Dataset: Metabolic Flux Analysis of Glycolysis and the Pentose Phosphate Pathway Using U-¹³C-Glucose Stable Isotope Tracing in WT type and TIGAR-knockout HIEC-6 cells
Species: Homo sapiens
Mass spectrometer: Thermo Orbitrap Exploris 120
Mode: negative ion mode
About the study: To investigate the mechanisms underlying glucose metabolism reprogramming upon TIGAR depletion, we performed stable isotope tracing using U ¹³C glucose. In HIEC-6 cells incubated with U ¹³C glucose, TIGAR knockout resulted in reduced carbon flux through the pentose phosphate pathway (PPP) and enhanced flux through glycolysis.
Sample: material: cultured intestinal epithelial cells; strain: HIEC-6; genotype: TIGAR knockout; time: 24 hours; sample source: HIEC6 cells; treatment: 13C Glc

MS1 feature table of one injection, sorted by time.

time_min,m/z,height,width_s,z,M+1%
6.54,192.9114,1.1e6,3,-,-
6.55,136.8917,1.7e6,1,-,-
6.55,135.8948,6.7e5,4,-,-
6.55,191.9839,4.7e5,8,1,8
6.56,316.8900,4.7e5,15,1,26
6.56,99.9257,3.9e5,21,-,-
6.56,193.0264,3.6e5,1,-,-
6.56,175.0248,2.6e5,3,-,-
6.56,238.9128,2.4e5,6,-,-
6.56,157.0142,2.5e5,3,-,-
6.57,136.8917,1.5e6,3,-,-
6.57,201.0255,4.4e5,21,-,-
6.57,195.0330,3.2e5,1,-,-
6.58,598.9021,2.9e5,5,-,-
6.58,73.0295,2.2e5,26,-,-
6.58,504.9431,2.1e5,6,-,-
6.58,158.9391,2.0e6,4,-,-
6.58,599.8998,2.7e5,5,1,43
6.58,538.8810,2.7e5,3,-,-
6.58,350.8604,2.4e5,16,1,34
6.58,78.9590,8.7e5,2,-,-
6.58,671.0675,6.7e5,5,-,-
6.58,111.0200,3.9e5,8,-,-
6.58,196.0364,3.9e5,1,-,-
6.58,269.4357,3.0e5,5,-,-
6.58,427.8515,2.2e5,5,-,-
6.59,539.8788,1.0e6,6,-,-
6.59,274.8722,5.4e5,5,-,-
6.59,544.8955,4.4e5,6,1,32
6.59,192.0230,2.4e5,2,-,-
6.59,669.0703,1.8e6,5,-,-
6.59,287.9210,2.8e5,4,-,-
6.60,487.9780,1.6e6,4,1,19
6.60,111.0088,1.5e6,5,-,-
6.60,201.0709,4.5e5,5,1,21
6.60,335.0295,3.8e5,4,-,-
6.60,335.0355,3.4e5,5,-,-
6.60,620.1762,2.9e5,4,1,36
6.60,408.0117,2.4e5,4,1,27
6.60,459.9124,2.3e5,5,-,-
6.60,272.0888,1.7e6,4,1,15
6.60,362.9940,7.5e5,5,-,-
6.60,716.0869,4.8e5,4,1,54
6.60,133.0143,4.0e5,5,-,-
6.61,711.0696,1.4e6,4,1,41
6.61,306.0673,1.2e6,4,-,-
6.61,673.0769,6.5e5,4,1,46
6.61,402.9949,6.1e5,4,-,-
6.61,308.5804,5.4e5,3,2,38
6.61,636.1370,3.8e5,5,-,-
6.61,340.0552,3.2e5,3,1,33
6.61,564.9518,3.1e5,4,-,-
6.61,143.0462,3.1e5,3,-,-
6.61,308.0835,3.0e5,4,1,32
6.61,668.0628,2.1e6,5,1,26
6.61,338.0487,7.1e5,3,1,14
6.61,306.0766,6.7e5,4,-,-
6.61,113.0155,5.9e5,4,-,-
6.61,307.0704,5.3e5,4,2,28
6.61,361.9962,5.1e5,4,-,-
6.61,308.0738,4.8e5,3,2,24
6.61,114.9493,4.5e5,5,-,-
6.61,637.1407,4.1e5,5,1,60
6.61,254.0782,3.7e5,3,-,-
6.61,114.0188,2.8e5,4,-,-
6.61,380.9627,2.7e5,4,-,-
6.61,115.0037,2.4e5,4,-,-
6.62,670.0709,1.9e6,5,1,50
6.62,633.1267,9.5e5,5,1,33
6.62,333.0286,9.0e5,4,2,39
6.62,274.0956,7.4e5,4,1,28
6.62,334.0319,7.4e5,4,2,36
6.62,136.8920,7.2e5,1,-,-
6.62,128.0353,6.5e5,4,1,10
6.62,176.8953,6.0e5,1,-,-
6.62,196.0365,4.9e5,3,-,-
6.62,159.9392,3.0e5,5,-,-
6.62,635.1338,7.5e5,5,-,-
6.62,715.0840,6.5e5,4,-,-
6.62,112.0121,6.3e5,5,-,-
6.62,168.9893,6.2e5,6,-,-
6.62,281.0375,5.0e5,4,-,-
6.62,365.0006,2.9e5,4,1,28
6.62,115.0222,2.8e5,4,-,-
6.62,173.0091,2.6e5,4,-,-
6.62,363.9915,2.6e5,5,-,-
6.62,364.0033,2.5e5,4,-,-
6.62,87.0087,2.2e5,4,-,-
6.62,335.5371,2.2e5,3,2,57
6.62,197.8950,4.0e5,5,-,-
6.62,334.0264,3.5e5,4,-,-
6.63,158.9391,2.0e6,3,-,-
6.63,78.9590,1.2e6,4,-,-
6.63,178.8843,3.5e5,5,-,-
6.63,229.9519,2.4e5,3,-,-
6.63,447.0339,3.2e5,4,-,-
6.64,194.9010,2.3e5,7,-,-
6.64,269.9104,4.8e5,3,1,14
6.66,118.9269,3.2e5,2,-,-
6.66,316.8900,5.3e5,20,-,-
